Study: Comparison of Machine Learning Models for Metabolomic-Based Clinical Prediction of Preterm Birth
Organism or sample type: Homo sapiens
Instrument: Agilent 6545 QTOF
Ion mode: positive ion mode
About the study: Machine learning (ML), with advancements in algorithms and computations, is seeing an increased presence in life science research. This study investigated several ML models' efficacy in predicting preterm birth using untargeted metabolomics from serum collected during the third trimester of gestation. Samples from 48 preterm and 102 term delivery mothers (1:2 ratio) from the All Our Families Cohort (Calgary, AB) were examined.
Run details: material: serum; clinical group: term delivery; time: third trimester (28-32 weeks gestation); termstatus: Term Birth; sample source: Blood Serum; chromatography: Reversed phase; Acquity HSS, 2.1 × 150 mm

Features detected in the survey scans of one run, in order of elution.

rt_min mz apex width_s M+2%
12.48 341.160 7.1e2 7 -
12.48 461.322 6.4e2 3 -
12.48 744.262 6.1e2 3 -
12.48 547.299 5.7e2 2 -
12.49 557.378 2.3e3 3 -
12.49 489.353 2.2e3 5 -
12.49 226.951 1.6e3 6 -
12.49 511.335 8.7e2 4 -
12.49 353.265 8.7e2 3 -
12.49 425.135 8.0e2 3 -
12.49 393.197 7.2e2 4 -
12.49 515.369 7.2e2 4 -
12.49 507.364 6.9e2 4 -
12.49 473.140 5.6e2 5 -
12.49 441.296 5.2e2 5 -
12.49 90.976 1.3e3 4 -
12.49 325.210 8.5e2 3 -
12.49 579.360 6.0e2 3 -
12.49 533.378 5.4e2 4 -
12.50 509.319 6.5e2 4 -
12.50 487.338 2.0e3 6 -
12.50 140.068 1.6e3 5 -
12.50 561.410 1.2e3 5 -
12.50 340.165 1.1e3 7 -
12.51 531.362 1.8e3 3 -
12.51 640.343 7.0e2 3 -
12.51 635.484 6.5e2 3 -
12.52 553.344 5.9e2 3 -
12.52 532.455 5.9e2 3 -
12.53 524.602 9.7e2 9 -
12.54 381.203 1.3e3 5 -
12.55 383.200 5.2e2 5 -
12.56 477.353 6.1e2 4 -
12.56 510.413 5.5e2 5 -
12.57 548.611 9.1e2 12 -
12.58 114.956 6.2e2 24 -
12.59 376.317 7.7e2 5 -
12.60 186.981 2.1e3 16 -
12.61 140.995 1.1e3 17 -
12.61 143.959 2.6e3 24 -
12.61 145.955 1.0e3 18 -
12.63 99.969 1.3e3 18 -
12.63 243.884 1.2e3 10 -
12.64 98.961 2.6e3 20 -
12.64 447.270 1.0e3 3 -
12.64 245.879 5.2e2 11 -
12.64 470.346 6.6e2 4 -
12.66 536.611 9.2e2 10 -
12.66 284.909 8.0e2 23 -
12.73 363.182 3.6e3 3 38
12.73 502.351 8.0e2 3 -
12.75 574.409 1.4e3 2 -
12.84 502.387 2.8e3 4 -
12.86 457.349 5.3e2 3 -
12.87 369.296 5.2e2 3 -
12.89 469.387 1.9e3 4 -
12.89 514.445 1.8e3 3 -
12.89 413.323 6.5e2 4 -
12.90 521.418 8.9e2 7 -
12.94 584.486 1.3e3 2 -
12.94 582.205 5.6e2 2 -
12.95 535.333 8.3e2 7 -
12.95 559.393 2.1e3 4 -
12.95 542.384 1.3e3 4 -
12.95 541.384 1.2e3 5 -
12.95 605.375 1.1e3 3 -
12.95 581.376 6.2e2 3 -
12.96 537.411 3.8e3 3 -
12.96 489.353 2.0e3 5 -
12.96 519.306 1.3e3 3 -
12.96 543.398 1.0e3 5 -
12.97 493.325 1.1e3 6 -
12.97 511.336 1.0e3 5 -
12.97 516.371 6.9e2 4 -
12.97 535.395 5.4e2 6 -
12.97 607.390 3.9e3 3 -
12.97 90.976 2.7e3 5 -
12.97 586.503 1.7e3 5 -
12.97 437.192 1.3e3 7 -
12.97 401.135 1.0e3 4 -
12.97 449.140 9.9e2 5 -
12.98 226.951 3.7e3 7 -
12.98 140.068 1.4e3 7 -
12.98 675.378 6.1e2 3 -
12.98 243.941 1.4e3 38 -
12.98 301.211 6.9e2 3 -
12.99 515.368 2.5e3 5 -
12.99 537.350 8.7e2 5 -
12.99 659.374 5.7e2 5 -
12.99 517.128 5.5e2 6 -
12.99 371.161 5.4e2 6 -
13.00 613.441 5.7e2 6 -
13.00 107.966 1.2e3 33 -
13.00 539.367 7.6e2 5 -
13.00 517.383 6.5e2 6 -
13.01 158.964 2.2e3 7 -
13.01 591.385 6.9e2 6 -
13.01 294.938 5.6e2 47 -
13.02 461.286 2.4e3 3 -
13.02 483.267 8.6e2 2 -
13.04 395.219 3.6e3 9 35
13.05 406.328 3.1e3 8 -
13.07 514.445 1.4e3 9 -
13.07 429.404 5.2e2 3 -
13.11 615.457 9.7e2 3 -
13.11 535.333 7.4e2 4 -
13.11 517.384 6.2e2 10 -
13.11 493.324 5.6e2 3 -
13.12 513.351 3.4e3 3 -
13.12 140.068 1.3e3 5 -
13.12 557.378 1.0e3 3 -
13.12 489.353 7.5e2 4 -
13.12 541.384 5.8e2 3 -
13.12 535.396 2.5e3 3 -
13.12 90.976 1.2e3 4 -
13.12 617.473 8.5e2 4 -
13.12 543.400 5.9e2 5 -
13.13 607.390 2.3e3 3 -
13.13 589.442 9.0e2 3 -
13.13 463.374 6.0e2 3 -
13.13 558.471 6.3e2 3 -
13.14 407.169 7.5e2 7 -
13.16 339.181 1.3e3 8 -
13.21 578.404 5.6e2 3 -
13.33 409.234 6.5e2 5 -
13.47 409.234 1.8e3 4 35
13.69 483.306 1.0e3 4 -
13.72 365.135 1.1e3 98 -
13.86 105.953 1.0e3 98 -
13.88 245.879 9.7e2 43 -
13.89 124.087 1.1e3 100 -
13.96 284.910 1.8e3 42 -
13.97 243.884 2.6e3 35 -
14.07 617.474 2.4e3 4 12
14.07 382.224 1.1e3 4 38
14.07 640.549 9.4e2 4 -
14.08 542.477 2.8e3 3 -
14.08 450.211 7.2e2 4 -
14.08 427.244 5.4e2 5 -
14.09 341.197 8.3e2 4 -
14.11 388.210 6.1e2 63 -
14.13 460.268 1.3e3 18 -
14.17 494.564 7.8e2 77 -
14.18 523.599 6.0e2 73 -
14.20 441.404 6.1e2 5 -
14.29 412.319 5.8e2 86 -
14.32 103.955 2.4e3 97 -
14.40 436.341 5.5e2 5 -
14.40 413.265 8.3e2 4 -
14.46 393.296 1.1e3 5 -
14.48 146.980 3.9e3 96 -
14.54 629.232 7.1e2 5 -
14.55 284.114 6.6e2 5 -
14.55 584.261 8.8e2 7 -
14.55 607.251 5.3e2 5 -
14.56 299.138 1.1e3 5 -
14.56 641.188 5.4e2 7 -
14.66 339.344 8.3e2 6 -
14.67 338.340 3.7e3 6 -
14.70 113.947 7.9e2 14 -
14.71 188.978 1.1e3 17 -
14.71 147.952 6.2e2 15 -
14.72 112.018 5.5e2 15 -
14.74 101.964 1.9e3 18 -
14.74 141.983 1.6e3 15 -
14.74 116.952 1.6e3 13 -
14.74 92.503 1.4e3 9 -
14.74 128.963 1.2e3 14 -
14.74 160.949 3.4e3 11 -
14.74 87.936 1.1e3 14 -
14.74 71.492 5.9e2 7 -
14.75 126.967 3.0e3 15 -
14.75 111.020 1.3e3 9 -
14.75 162.945 1.2e3 11 -
14.75 102.954 6.5e2 14 -
14.75 187.983 8.6e2 17 -
14.75 116.972 6.8e2 23 -
14.76 142.991 1.6e3 17 -
14.76 138.980 1.0e3 8 -
14.76 57.934 9.6e2 12 -
14.76 205.968 7.3e2 9 -
14.76 75.945 6.7e2 15 -
14.76 70.495 5.8e2 8 -
14.76 115.964 3.6e3 12 -
14.76 91.008 1.9e3 10 -
14.76 78.999 1.3e3 7 -
14.76 92.006 1.2e3 8 -
14.77 85.941 3.1e3 12 -
14.77 124.964 2.2e3 9 -
14.77 117.959 1.3e3 12 -
14.77 125.972 6.2e2 17 -
14.77 71.990 6.8e2 9 -
14.77 86.941 5.9e2 13 -
14.79 84.945 1.5e3 13 -
14.80 252.972 5.7e2 26 -
14.83 299.257 5.8e2 10 -
14.83 281.247 2.0e3 10 -
14.88 614.533 7.3e2 10 -
14.89 317.267 1.0e3 10 -
14.90 619.489 1.9e3 10 -
14.93 653.427 2.7e3 12 41
15.06 441.296 1.0e3 2 -
15.06 365.135 9.6e2 2 -
15.06 881.754 6.0e2 2 -
15.07 226.951 8.9e2 2 -
